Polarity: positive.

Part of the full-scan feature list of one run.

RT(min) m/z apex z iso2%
17.39 536.511 7.7e1 1 -
17.39 589.536 4.9e1 - -
17.39 696.636 4.4e1 - -
17.39 455.316 3.8e1 - -
17.39 102.091 2.4e1 - -
17.39 634.869 2.1e1 - -
17.39 690.670 7.0e1 - -
17.39 638.650 6.8e1 1 -
17.39 609.607 6.8e1 - -
17.39 659.617 5.8e1 - -
17.39 702.672 5.7e1 - -
17.39 534.496 5.3e1 - -
17.39 710.658 4.0e1 - -
17.39 510.503 4.0e1 - -
17.39 748.720 3.8e1 - -
17.39 541.553 2.9e1 - -
17.40 672.639 6.7e1 - -
17.40 663.655 5.7e1 - -
17.40 734.738 5.1e1 - -
17.40 553.547 4.7e1 - -
17.40 583.592 4.0e1 - -
17.40 669.600 3.8e1 - -
17.40 555.568 3.5e1 - -
17.40 584.497 3.4e1 - -
17.40 528.536 3.3e1 - -
17.41 604.566 9.0e1 - -
17.41 607.591 7.6e1 - -
17.41 623.436 5.6e1 - -
17.41 560.516 4.8e1 - -
17.41 326.337 4.5e1 - -
17.41 746.712 3.8e1 - -
17.41 729.689 3.0e1 - -
17.41 625.639 2.9e1 - -
17.41 533.475 2.7e1 - -
17.41 701.542 2.2e1 - -
17.42 651.648 6.3e1 - -
17.42 686.646 5.1e1 - -
17.42 600.542 5.0e1 - -
17.42 686.509 4.7e1 - -
17.42 510.492 4.5e1 - -
17.42 546.503 4.4e1 - -
17.42 569.576 4.1e1 - -
17.42 744.696 3.9e1 - -
17.42 934.524 2.0e1 - -
17.43 548.514 6.0e1 - -
17.43 706.696 5.7e1 - -
17.43 839.458 4.8e1 - -
17.43 748.431 3.9e1 - -
17.44 1572.039 8.3e1 - -
17.44 766.489 8.2e1 - -
17.44 676.668 7.8e1 - -
17.44 635.621 7.3e1 - -
17.44 593.566 6.3e1 - -
17.44 765.441 5.6e1 - -
17.44 1222.745 5.4e1 - -
17.44 733.446 4.5e1 - -
17.44 933.487 4.2e1 - -
17.44 532.478 3.8e1 - -
17.44 508.478 3.8e1 - -
17.44 759.384 3.5e1 - -
17.44 496.479 2.7e1 - -
17.45 725.414 6.3e1 - -
17.45 1001.470 5.8e1 - -
17.45 1221.755 4.0e1 - -
17.45 583.601 3.9e1 - -
17.45 820.582 3.4e1 - -
17.45 745.684 2.7e1 - -
17.45 652.660 6.9e1 - -
17.45 574.522 5.7e1 - -
17.45 696.656 5.0e1 - -
17.45 612.532 3.2e1 - -
17.45 525.517 3.0e1 - -
17.45 531.462 2.3e1 - -
17.46 578.559 9.6e1 - -
17.46 604.573 9.2e1 - -
17.46 618.587 8.4e1 - -
17.46 430.909 6.5e1 - -
17.46 616.566 6.0e1 - -
17.46 609.599 5.8e1 - -
17.46 691.691 4.4e1 - -
17.46 665.675 3.7e1 - -
17.46 455.306 2.4e1 - -
17.47 624.633 9.7e1 - -
17.47 664.663 9.2e1 - -
17.47 674.646 7.8e1 - -
17.47 690.673 7.3e1 - -
17.47 362.926 4.5e1 - -
17.47 598.624 4.3e1 - -
17.47 561.507 4.2e1 - -
17.47 671.614 3.8e1 - -
17.47 535.499 3.7e1 - -
17.47 625.535 3.0e1 - -
17.47 399.304 2.5e1 - -
17.47 468.440 2.4e1 - -
17.48 688.657 6.3e1 - -
17.48 643.593 5.0e1 - -
17.48 586.528 4.9e1 - -
17.48 549.505 4.2e1 - -
17.48 421.336 2.6e1 - -
17.49 550.525 7.5e1 - -
